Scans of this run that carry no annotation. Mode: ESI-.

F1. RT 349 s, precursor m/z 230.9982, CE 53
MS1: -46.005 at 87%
mz,intensity
68.9958,100
91.9889,16
112.9877,14
127.8583,14

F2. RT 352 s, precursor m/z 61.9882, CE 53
mz,intensity
61.9884,100

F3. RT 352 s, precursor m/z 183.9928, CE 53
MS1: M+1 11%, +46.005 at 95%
mz,intensity
50.0615,4
68.9959,100
69.9992,52
91.9902,18
112.9871,13
113.9903,19

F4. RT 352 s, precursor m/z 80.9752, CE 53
mz,intensity
51.2797,100

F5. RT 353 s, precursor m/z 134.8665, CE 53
mz,intensity
56.0494,5
65.0150,12
89.0253,9
91.9906,28
92.0267,18
99.9273,8
134.8668,100

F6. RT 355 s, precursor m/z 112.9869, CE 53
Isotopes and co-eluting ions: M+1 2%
mz,intensity
68.9958,100
112.9871,3

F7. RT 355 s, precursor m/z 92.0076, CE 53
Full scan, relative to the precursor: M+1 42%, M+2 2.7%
mz,intensity
53.9416,69
65.5541,100
66.3684,80

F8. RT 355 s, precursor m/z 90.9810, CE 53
mz,intensity
67.8510,100

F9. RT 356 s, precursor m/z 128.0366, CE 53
mz,intensity
52.1421,72
52.5541,86
54.6329,80
56.2266,100
59.0941,90
63.3202,80
73.5674,84
83.7634,93
84.1307,89
102.6664,97
110.9566,100

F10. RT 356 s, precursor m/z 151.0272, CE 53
mz,intensity
56.9777,39
62.3089,46
70.2394,41
81.5093,48
91.9922,100
107.4497,61
145.7199,56
151.0281,48

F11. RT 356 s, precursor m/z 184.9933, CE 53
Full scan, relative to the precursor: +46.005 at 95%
mz,intensity
61.0847,21
68.9958,100
97.0719,21
114.9910,27
163.8801,19

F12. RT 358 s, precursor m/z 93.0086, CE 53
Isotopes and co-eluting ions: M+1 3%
mz,intensity
64.0067,42
65.0146,95
65.9985,45
93.0104,100

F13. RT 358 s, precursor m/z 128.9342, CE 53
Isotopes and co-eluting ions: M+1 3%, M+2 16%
mz,intensity
51.3885,12
57.5390,11
66.7655,11
84.9436,100
109.0456,13

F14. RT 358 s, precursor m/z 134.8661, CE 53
mz,intensity
65.0147,6
69.9837,5
89.0250,6
91.9902,14
92.0263,18
99.9270,13
134.8668,100

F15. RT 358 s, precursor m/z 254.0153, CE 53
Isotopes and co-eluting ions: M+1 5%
mz,intensity
61.9883,100
91.9884,6
91.9935,8
107.0708,5
218.8674,5
224.8954,4
250.9800,5

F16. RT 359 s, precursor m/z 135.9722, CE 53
mz,intensity
65.0145,25
80.9655,30
91.9922,25
115.8868,25
135.9724,100

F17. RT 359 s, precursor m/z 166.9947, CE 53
mz,intensity
51.8579,15
65.5729,17
68.9960,100
91.9929,22
156.2223,19
158.9013,18

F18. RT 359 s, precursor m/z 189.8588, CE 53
mz,intensity
61.9885,100
72.9785,14
91.9906,76
111.0254,15
143.8661,35
144.0091,20
161.8773,55

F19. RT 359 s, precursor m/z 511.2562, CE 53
mz,intensity
58.9524,6
79.9577,100
80.9657,13
91.9909,10
106.9819,13
124.0089,12
153.9126,6
511.2562,63

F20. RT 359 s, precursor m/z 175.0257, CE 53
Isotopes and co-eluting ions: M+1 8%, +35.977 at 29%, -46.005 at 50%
mz,intensity
59.0882,32
84.0419,33
87.0098,37
91.9902,100
147.9488,43
147.9830,41

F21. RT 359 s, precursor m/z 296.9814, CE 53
mz,intensity
56.0768,21
68.9959,100
71.0727,22
91.9899,65
180.0367,31

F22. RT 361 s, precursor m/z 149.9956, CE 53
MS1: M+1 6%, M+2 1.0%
mz,intensity
51.3422,16
53.1775,20
56.1229,15
69.2825,21
91.9909,34
106.0059,42
119.5572,18
120.7380,19
148.4634,18
149.9959,100

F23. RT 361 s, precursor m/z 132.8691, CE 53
mz,intensity
65.9369,6
68.9958,87
71.0141,5
91.9907,21
112.9872,9
115.0051,5
132.8693,100

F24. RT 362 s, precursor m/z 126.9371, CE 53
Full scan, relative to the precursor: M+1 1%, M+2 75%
mz,intensity
82.9466,100
89.9561,5
121.9963,6

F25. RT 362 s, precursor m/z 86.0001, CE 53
mz,intensity
53.6384,4
55.6088,4
68.8622,4
72.2259,5
73.9104,5
75.9732,5
86.0002,100

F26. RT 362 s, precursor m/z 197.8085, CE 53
mz,intensity
107.0049,26
153.9998,26
162.8405,100
197.8103,50

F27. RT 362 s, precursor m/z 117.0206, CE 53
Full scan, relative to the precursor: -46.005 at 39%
mz,intensity
73.0297,100
74.0777,14
99.9268,25
117.0209,28

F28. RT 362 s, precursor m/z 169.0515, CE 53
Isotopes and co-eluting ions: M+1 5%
mz,intensity
57.4284,53
60.3635,72
69.8076,66
70.4352,62
91.9929,100
116.9386,67
150.4579,70
169.0506,77

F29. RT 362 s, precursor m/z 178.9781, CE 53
mz,intensity
60.0526,12
81.9434,14
84.9912,100
91.9941,15

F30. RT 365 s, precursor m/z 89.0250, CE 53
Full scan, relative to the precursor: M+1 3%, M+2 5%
mz,intensity
51.0031,2
57.1146,2
67.0008,2
73.8125,2
76.1819,2
81.1377,2
86.6935,3
89.0251,100

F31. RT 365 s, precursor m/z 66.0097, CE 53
mz,intensity
53.0646,1
66.0097,100

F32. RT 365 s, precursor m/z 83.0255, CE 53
mz,intensity
50.5502,9
57.0235,9
57.2564,10
60.8753,11
66.8615,10
83.0257,100

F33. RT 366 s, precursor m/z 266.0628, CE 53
mz,intensity
57.3274,4
61.9883,100
66.2308,5
78.6004,5
87.0570,7
91.9922,6
100.4100,5

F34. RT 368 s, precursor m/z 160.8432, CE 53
mz,intensity
63.5823,7
91.9936,15
102.0668,8
109.4099,9
116.4898,9
121.7495,8
139.1958,9
152.5329,8
152.5484,8
160.8432,100

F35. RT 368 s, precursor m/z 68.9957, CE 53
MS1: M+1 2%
mz,intensity
54.6190,100
64.4027,96

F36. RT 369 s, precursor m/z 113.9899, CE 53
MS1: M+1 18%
mz,intensity
53.8732,21
60.7537,25
66.3484,25
68.0141,25
68.9958,88
69.9993,100
72.8652,24
84.5619,34
106.6174,26

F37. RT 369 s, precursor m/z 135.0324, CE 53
mz,intensity
65.0145,46
89.0253,60
92.0264,100
110.9177,32
135.0325,36

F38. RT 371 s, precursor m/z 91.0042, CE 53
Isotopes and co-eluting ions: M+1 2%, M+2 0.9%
mz,intensity
51.1932,100

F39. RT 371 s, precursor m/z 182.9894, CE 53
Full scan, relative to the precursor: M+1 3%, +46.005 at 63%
mz,intensity
68.9959,100
112.9871,29

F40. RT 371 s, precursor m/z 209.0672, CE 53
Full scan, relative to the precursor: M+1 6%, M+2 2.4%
mz,intensity
51.5380,68
56.7066,82
60.7382,76
91.9893,100
112.1369,89
119.1762,82
119.6745,92
150.2587,80

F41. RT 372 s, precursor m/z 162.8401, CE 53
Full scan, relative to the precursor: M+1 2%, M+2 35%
mz,intensity
91.9933,59
96.8803,32
118.9938,33
126.1350,31
148.0111,33
162.8408,100

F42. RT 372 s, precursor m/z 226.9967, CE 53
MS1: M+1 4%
mz,intensity
91.9898,100
192.1631,17
215.1097,19
215.7559,17

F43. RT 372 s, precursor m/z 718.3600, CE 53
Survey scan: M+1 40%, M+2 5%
mz,intensity
79.9577,100
80.9657,17
91.9873,5
91.9936,9
106.9820,9
124.0088,3
352.7483,3
514.2849,62
582.9244,3

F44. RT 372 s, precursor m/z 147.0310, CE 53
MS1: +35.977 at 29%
mz,intensity
50.7934,69
51.5003,86
59.4862,75
62.9996,75
63.3741,83
68.2982,88
77.1388,87
84.5583,82
86.5833,85
102.9136,80
109.7886,98
129.0208,100

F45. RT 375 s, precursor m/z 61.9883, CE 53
mz,intensity
61.9884,100

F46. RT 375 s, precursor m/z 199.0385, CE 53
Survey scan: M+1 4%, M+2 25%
mz,intensity
90.0003,50
91.9878,100
91.9933,96
128.1124,53

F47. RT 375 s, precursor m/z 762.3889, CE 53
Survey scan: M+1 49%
mz,intensity
56.9336,3
78.9595,3
79.9577,100
80.9660,14
91.9910,6
106.9824,8
182.0280,4
514.2842,58
617.9116,4

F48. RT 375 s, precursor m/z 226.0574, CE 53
mz,intensity
53.9742,6
61.9883,100
81.9555,6
91.9889,29
95.0805,6

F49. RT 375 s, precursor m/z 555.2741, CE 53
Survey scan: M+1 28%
mz,intensity
74.0481,23
78.9595,100
109.8692,26
111.9992,25
115.9520,30
354.0898,31

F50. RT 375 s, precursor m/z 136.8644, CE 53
mz,intensity
61.9158,18
68.9603,16
79.9687,17
136.8640,100

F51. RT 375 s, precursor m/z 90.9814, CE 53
mz,intensity
51.9420,95
79.8474,99
80.0129,89
82.7431,92
88.6678,100

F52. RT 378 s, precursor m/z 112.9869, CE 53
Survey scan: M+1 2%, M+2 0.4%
mz,intensity
68.9959,100
112.9871,3

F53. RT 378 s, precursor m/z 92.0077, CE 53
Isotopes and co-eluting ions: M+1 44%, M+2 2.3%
mz,intensity
61.9082,88
63.9243,100
64.0223,85

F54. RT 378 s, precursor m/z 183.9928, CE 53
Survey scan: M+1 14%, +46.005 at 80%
mz,intensity
68.9958,100
69.9992,56
112.9871,10
113.9908,21

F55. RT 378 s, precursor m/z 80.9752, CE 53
mz,intensity
65.8990,90
67.6371,94
69.6719,100
71.1575,91

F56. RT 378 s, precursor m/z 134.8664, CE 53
mz,intensity
65.0146,10
92.0258,17
99.9270,8
134.8670,100

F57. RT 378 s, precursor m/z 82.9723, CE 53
mz,intensity
53.1999,80
71.7875,100
72.5310,86
73.3935,91
77.8237,96

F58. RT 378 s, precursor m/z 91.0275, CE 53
mz,intensity
58.7076,82
84.0759,100

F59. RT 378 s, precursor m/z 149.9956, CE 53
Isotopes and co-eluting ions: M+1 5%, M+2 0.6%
mz,intensity
57.8631,58
60.2432,57
81.1825,63
91.9891,88
91.9936,100
108.0224,65
113.5614,65
139.3048,75

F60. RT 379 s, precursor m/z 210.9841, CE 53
mz,intensity
52.4710,54
63.4001,52
67.2385,58
76.4059,58
91.9898,100
108.2569,71
141.6248,63

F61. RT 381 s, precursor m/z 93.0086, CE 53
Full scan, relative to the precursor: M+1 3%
mz,intensity
56.0281,22
65.0147,82
78.9821,25
79.0306,25
80.9671,26
93.0104,100

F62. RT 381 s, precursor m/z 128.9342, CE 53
mz,intensity
53.1953,17
72.3392,18
76.7895,16
84.6352,18
84.9436,100
91.9913,32
105.9397,17
120.3790,20

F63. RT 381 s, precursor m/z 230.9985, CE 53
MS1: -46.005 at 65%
mz,intensity
55.9081,11
68.9958,100
70.9587,15
91.9894,83
114.9909,16
124.9939,15
132.8938,16
197.0137,15
225.8223,16

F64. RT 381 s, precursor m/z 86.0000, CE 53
mz,intensity
51.0772,79
52.4376,100
60.0711,89
66.6906,85

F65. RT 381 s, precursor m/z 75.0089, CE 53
mz,intensity
57.0866,19
69.9898,18
75.0091,100

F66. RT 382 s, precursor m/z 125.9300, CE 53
mz,intensity
51.1368,73
52.4600,72
71.3811,89
91.9105,99
109.6737,100

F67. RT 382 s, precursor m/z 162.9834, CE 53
mz,intensity
65.5210,88
66.1950,72
68.2179,68
68.2885,100
79.4810,89
126.0559,93
142.4486,85

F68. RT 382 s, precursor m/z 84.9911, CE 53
mz,intensity
51.1402,34
54.4312,31
55.5976,40
84.9914,100

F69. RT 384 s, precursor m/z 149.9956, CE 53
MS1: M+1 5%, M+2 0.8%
mz,intensity
54.2151,17
79.3007,22
106.0061,43
119.0641,22
149.9957,100

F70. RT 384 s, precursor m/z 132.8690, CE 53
mz,intensity
52.0117,6
66.0709,6
68.9958,100
91.9926,8
112.9874,12
132.8694,74

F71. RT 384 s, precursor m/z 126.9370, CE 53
mz,intensity
63.8187,13
66.4464,12
77.1361,13
82.9468,100
88.7159,13
91.9919,17
99.9302,13

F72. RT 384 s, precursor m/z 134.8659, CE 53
mz,intensity
65.0146,13
89.0251,11
90.0404,9
92.0260,27
134.8666,100

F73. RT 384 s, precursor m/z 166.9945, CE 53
mz,intensity
61.6434,14
68.9959,50
91.9915,100
99.2047,15

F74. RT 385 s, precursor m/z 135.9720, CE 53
mz,intensity
52.6663,16
53.5721,15
57.0185,17
57.6653,15
59.5854,16
61.8249,16
64.3679,16
75.3502,17
91.9906,100
135.9721,53

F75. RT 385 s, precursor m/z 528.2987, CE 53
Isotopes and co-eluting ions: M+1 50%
mz,intensity
60.0775,5
79.8964,6
79.9577,100
80.9658,14
91.9867,12
91.9931,37
106.9825,12
118.9916,6
175.8164,7
342.0060,6
342.7152,6
528.3003,84

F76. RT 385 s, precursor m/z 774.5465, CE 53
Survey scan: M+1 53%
mz,intensity
62.9642,8
78.9595,100
175.8076,9
188.8678,8
774.5520,34

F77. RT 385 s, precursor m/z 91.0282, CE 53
mz,intensity
52.1392,72
52.4576,75
56.3936,85
89.2945,100

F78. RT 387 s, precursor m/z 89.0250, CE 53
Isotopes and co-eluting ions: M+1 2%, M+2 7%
mz,intensity
61.8689,2
63.7879,2
71.0142,4
74.1328,2
77.4964,3
81.0606,2
89.0251,100

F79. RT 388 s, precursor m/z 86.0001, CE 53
mz,intensity
54.3345,5
71.4882,5
71.9782,5
84.3902,6
86.0001,100

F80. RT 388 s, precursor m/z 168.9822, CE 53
mz,intensity
56.9620,4
80.9656,100
91.9927,26
166.9797,4

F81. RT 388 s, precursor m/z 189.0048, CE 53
mz,intensity
59.0137,100
89.0252,12
91.9932,69
186.0433,11

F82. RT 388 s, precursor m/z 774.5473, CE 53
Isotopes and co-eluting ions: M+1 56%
mz,intensity
60.6094,6
78.9594,100
91.9924,47
94.6325,7
234.1146,7

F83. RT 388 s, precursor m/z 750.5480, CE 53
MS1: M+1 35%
mz,intensity
62.9639,5
78.9594,100
91.9926,32
252.9546,6
723.1004,7
750.5490,24

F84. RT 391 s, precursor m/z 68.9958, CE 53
mz,intensity
56.1577,76
64.2355,94
64.2798,100

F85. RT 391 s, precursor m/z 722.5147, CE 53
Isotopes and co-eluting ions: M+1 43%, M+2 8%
mz,intensity
59.0139,3
78.9594,100
237.2910,4
290.2862,4
722.5191,38

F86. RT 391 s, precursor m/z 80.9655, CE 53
mz,intensity
72.5499,6
77.9632,6
80.9656,100

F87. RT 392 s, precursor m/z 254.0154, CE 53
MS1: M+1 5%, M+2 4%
mz,intensity
61.9883,100
64.8917,9
70.9294,11
91.9909,47
91.9961,12
221.9652,12

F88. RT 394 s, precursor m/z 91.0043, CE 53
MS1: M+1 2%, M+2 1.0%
mz,intensity
51.1907,86
73.6772,100
85.1486,99

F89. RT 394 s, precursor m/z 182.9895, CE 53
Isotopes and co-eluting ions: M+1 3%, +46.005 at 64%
mz,intensity
68.9958,100
112.9871,28

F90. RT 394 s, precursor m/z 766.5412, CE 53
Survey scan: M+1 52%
mz,intensity
62.9642,7
78.9594,100
91.9929,28
231.0964,5
284.2701,7
538.6479,5
620.3384,5
738.4891,6

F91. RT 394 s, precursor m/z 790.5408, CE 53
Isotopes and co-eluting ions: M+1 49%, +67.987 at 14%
mz,intensity
62.9641,7
73.0992,6
78.9594,100
91.9888,8
128.9305,5
140.9054,6
283.2652,11
311.3799,7
501.9072,6
657.0045,6
744.6135,7
780.3586,9
790.5385,43

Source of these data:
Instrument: Thermo Q Exactive Orbitrap
Study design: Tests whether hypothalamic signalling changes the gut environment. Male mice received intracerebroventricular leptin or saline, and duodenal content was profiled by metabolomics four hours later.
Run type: pooled QC
Sample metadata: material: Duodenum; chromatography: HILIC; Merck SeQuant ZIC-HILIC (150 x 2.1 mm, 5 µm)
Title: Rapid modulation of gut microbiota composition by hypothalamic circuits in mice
